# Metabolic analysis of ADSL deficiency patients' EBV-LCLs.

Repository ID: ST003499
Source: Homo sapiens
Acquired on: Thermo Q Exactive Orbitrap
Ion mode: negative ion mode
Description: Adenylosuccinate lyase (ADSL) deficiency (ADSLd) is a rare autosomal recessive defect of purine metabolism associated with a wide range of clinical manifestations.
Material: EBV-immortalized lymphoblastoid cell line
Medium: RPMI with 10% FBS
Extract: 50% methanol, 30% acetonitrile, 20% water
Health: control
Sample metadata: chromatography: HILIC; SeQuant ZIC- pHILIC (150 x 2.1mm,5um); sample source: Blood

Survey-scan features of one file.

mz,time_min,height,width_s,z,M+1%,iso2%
125.024,10.54,7.9e4,9,-,-,-
134.961,10.54,7.2e4,19,-,-,-
102.020,10.54,6.2e4,23,-,-,-
125.900,10.56,3.0e5,5,-,-,-
215.056,10.56,2.1e5,20,-,-,-
194.869,10.56,1.7e5,16,-,-,-
189.077,10.56,1.7e5,9,-,-,-
199.007,10.56,1.1e5,18,-,-,-
693.120,10.56,1.1e5,8,-,-,-
244.119,10.56,9.3e4,8,-,-,-
231.087,10.56,8.0e4,13,-,-,-
201.041,10.56,7.6e4,21,-,-,-
167.071,10.56,7.1e4,15,-,-,-
293.081,10.56,6.4e4,6,-,-,-
158.046,10.56,6.2e4,10,-,-,-
103.004,10.56,6.0e4,26,-,-,-
140.072,10.58,5.2e5,34,-,-,-
424.034,10.58,3.2e5,10,-,-,-
99.045,10.58,2.5e5,15,-,-,-
184.061,10.58,2.4e5,21,-,-,-
153.036,10.58,2.0e5,5,-,-,-
196.867,10.58,1.4e5,25,-,-,-
329.124,10.58,1.4e5,10,-,-,-
174.077,10.58,1.3e5,9,-,-,-
260.024,10.58,1.2e5,9,-,-,-
200.056,10.58,1.1e5,10,-,-,-
139.023,10.58,8.9e4,13,-,-,-
216.088,10.58,8.1e4,10,-,-,-
211.098,10.58,6.8e4,8,-,-,-
233.067,10.58,6.4e4,20,-,-,-
103.015,10.58,6.2e4,16,-,-,-
148.033,10.58,6.1e4,18,-,-,-
675.122,10.60,2.1e5,8,-,-,-
129.541,10.60,1.3e5,9,-,-,-
366.990,10.60,1.2e5,11,-,-,-
517.165,10.60,1.0e5,11,-,-,-
386.004,10.60,9.7e4,5,-,-,-
200.986,10.60,8.3e4,9,-,-,-
310.078,10.60,7.6e4,8,-,-,-
111.009,10.60,7.3e4,9,-,-,-
653.141,10.62,6.2e5,8,1,28,-
306.091,10.62,5.9e5,12,-,-,-
105.936,10.62,5.5e5,176,-,-,-
306.100,10.62,2.7e5,14,-,-,-
304.061,10.62,2.3e5,9,-,-,-
288.066,10.62,2.2e5,9,-,-,-
515.091,10.62,1.9e5,14,-,-,-
388.001,10.62,1.5e5,8,-,-,-
657.125,10.62,1.4e5,10,-,-,-
306.105,10.62,1.4e5,9,-,-,-
369.987,10.62,1.3e5,10,-,-,-
406.002,10.62,1.2e5,6,-,-,-
228.099,10.62,1.2e5,12,-,-,-
143.046,10.62,9.4e4,8,-,-,-
114.936,10.62,9.3e4,16,-,-,-
305.045,10.64,3.2e5,16,-,-,-
78.959,10.64,2.8e5,14,-,-,-
367.991,10.64,2.6e5,9,-,-,-
321.088,10.64,2.3e5,14,-,-,-
260.089,10.64,1.4e5,14,-,-,-
153.532,10.64,1.4e5,6,-,-,-
371.987,10.64,1.1e5,10,-,-,-
191.020,10.66,6.7e5,19,-,-,-
146.037,10.66,6.4e5,12,-,-,-
493.109,10.66,4.2e5,11,-,-,-
635.143,10.66,3.8e5,10,1,37,-
76.521,10.66,3.3e5,11,-,-,-
257.078,10.66,2.4e5,11,-,-,-
262.087,10.66,2.2e5,11,-,-,-
135.541,10.66,1.4e5,9,-,-,-
418.070,10.66,1.3e5,10,-,-,-
177.034,10.66,1.3e5,8,-,-,-
322.072,10.66,1.2e5,10,-,-,-
475.112,10.68,7.5e5,12,1,21,-
125.900,10.68,4.3e5,14,-,-,-
188.963,10.68,3.0e5,14,-,-,-
244.023,10.68,1.6e5,14,-,-,-
71.014,10.68,1.5e5,9,-,-,-
171.077,10.68,6.4e4,16,-,-,-
145.051,10.70,6.1e5,15,-,-,-
258.039,10.70,2.6e5,7,-,-,-
128.040,10.70,1.5e5,12,-,-,-
183.971,10.70,1.4e5,14,-,-,-
186.026,10.70,1.2e5,12,-,-,-
168.024,10.70,7.8e4,15,-,-,-
129.020,10.72,4.5e5,15,-,-,-
250.093,10.72,3.1e5,11,-,-,-
144.067,10.72,2.3e5,15,-,-,-
93.019,10.72,7.9e4,11,-,-,-
809.157,10.74,8.2e5,9,1,39,9
115.040,10.74,5.6e5,166,-,-,-
497.095,10.74,4.4e5,16,1,16,-
202.003,10.74,4.1e5,14,-,-,-
331.046,10.74,2.5e5,12,-,-,-
234.979,10.74,1.8e5,7,-,-,-
206.013,10.74,7.2e4,10,-,-,-
80.965,10.76,4.6e5,205,-,-,-
357.135,10.76,3.6e5,11,-,-,-
831.138,10.76,2.5e5,10,-,-,-
331.056,10.76,1.6e5,5,-,-,-
145.997,10.79,3.4e5,7,-,-,-
146.096,10.79,3.0e5,12,-,-,-
245.971,10.79,2.8e5,17,-,-,-
71.014,10.79,1.9e5,10,-,-,-
684.085,10.79,1.4e5,14,-,-,-
125.900,10.81,3.3e5,14,-,-,-
484.117,10.81,2.8e5,10,-,-,-
184.002,10.81,1.9e5,14,-,-,-
266.005,10.81,1.4e5,10,-,-,-
267.072,10.83,5.1e5,11,1,13,-
359.045,10.83,3.1e5,11,-,-,-
471.106,10.83,2.9e5,11,-,-,-
506.099,10.83,2.3e5,9,-,-,-
383.084,10.83,2.1e5,9,-,-,-
528.080,10.83,1.2e5,6,-,-,-
302.099,10.83,1.2e5,8,-,-,-
201.981,10.83,1.0e5,15,-,-,-
361.102,10.83,9.7e4,6,-,-,-
129.092,10.85,6.8e5,236,-,-,-
98.025,10.85,6.7e5,28,-,-,-
189.040,10.85,1.9e5,25,-,-,-
116.929,10.85,1.7e5,5,-,-,-
397.989,10.85,9.7e4,11,-,-,-
207.103,10.85,9.0e4,10,-,-,-
94.993,10.85,8.4e4,6,-,-,-
180.067,10.85,7.4e4,15,-,-,-
170.046,10.85,6.7e4,10,-,-,-
320.011,10.87,6.3e5,10,-,-,-
243.062,10.87,5.5e5,8,-,-,-
225.100,10.87,1.7e5,10,-,-,-
223.134,10.87,1.2e5,13,-,-,-
124.040,10.87,1.1e5,15,-,-,-
243.087,10.87,9.9e4,28,-,-,-
205.832,10.87,9.6e4,19,-,-,-
519.075,10.87,8.9e4,8,-,-,-
259.082,10.87,7.9e4,20,-,-,-
247.094,10.87,6.3e4,6,-,-,-
95.980,10.89,6.1e5,20,-,-,-
208.020,10.89,3.8e5,13,-,-,-
173.045,10.89,2.7e5,65,-,-,-
238.128,10.89,2.6e5,74,-,-,-
143.916,10.89,1.9e5,5,-,-,-
126.905,10.89,1.5e5,16,-,-,-
212.835,10.89,1.0e5,31,-,-,-
261.029,10.89,9.9e4,10,-,-,-
145.014,10.89,9.6e4,8,-,-,-
216.088,10.89,9.1e4,6,-,-,-
132.868,10.89,8.6e4,8,-,-,-
99.926,10.89,8.1e4,16,-,-,-
181.014,10.89,8.0e4,20,-,-,-
123.045,10.89,6.8e4,11,-,-,-
197.082,10.89,6.5e4,6,-,-,-
195.906,10.91,2.0e5,6,-,-,-
273.992,10.91,1.9e5,8,-,-,-
236.031,10.91,1.6e5,9,-,-,-
272.884,10.91,1.6e5,6,-,-,-
174.955,10.91,1.3e5,6,-,-,-
199.007,10.91,1.1e5,10,-,-,-
154.062,10.91,1.1e5,11,-,-,-
199.061,10.91,1.0e5,13,-,-,-
142.917,10.91,1.0e5,11,-,-,-
244.119,10.91,8.9e4,10,-,-,-
185.118,10.91,8.2e4,23,-,-,-
368.038,10.91,7.6e4,8,-,-,-
388.015,10.91,6.3e4,6,-,-,-
241.072,10.91,6.1e4,19,-,-,-
147.066,10.91,6.0e4,13,-,-,-
301.066,10.93,3.2e5,6,-,-,-
154.947,10.93,2.3e5,6,-,-,-
78.919,10.93,2.1e5,9,-,-,-
162.960,10.93,1.6e5,9,-,-,-
238.109,10.93,1.6e5,18,-,-,-
173.957,10.93,1.5e5,9,-,-,-
235.954,10.93,1.4e5,9,-,-,-
232.925,10.93,1.4e5,8,-,-,-
307.115,10.93,1.1e5,6,-,-,-
350.041,10.93,1.0e5,10,-,-,-
122.968,10.93,1.0e5,18,-,-,-
185.046,10.93,9.6e4,14,-,-,-
254.882,10.93,8.7e4,5,-,-,-
137.024,10.93,8.0e4,13,-,-,-
242.104,10.93,7.5e4,15,-,-,-
228.932,10.93,7.1e4,5,-,-,-
97.030,10.93,6.9e4,6,-,-,-
170.102,10.93,6.0e4,9,-,-,-
115.004,10.95,8.1e5,5,-,-,-
114.020,10.95,5.7e5,6,-,-,-
80.917,10.95,1.9e5,15,-,-,-
323.047,10.95,1.2e5,5,-,-,-
219.164,10.95,1.1e5,40,-,-,-
140.919,10.95,1.1e5,13,-,-,-
217.072,10.95,9.7e4,18,-,-,-
252.884,10.95,9.7e4,8,-,-,-
193.018,10.95,9.3e4,9,-,-,-
122.044,10.95,8.6e4,8,-,-,-
141.056,10.95,7.8e4,16,-,-,-
188.939,10.95,6.6e4,6,-,-,-
305.996,10.97,3.6e5,9,-,-,-
215.056,10.97,1.9e5,48,-,-,-
259.976,10.97,1.3e5,8,-,-,-
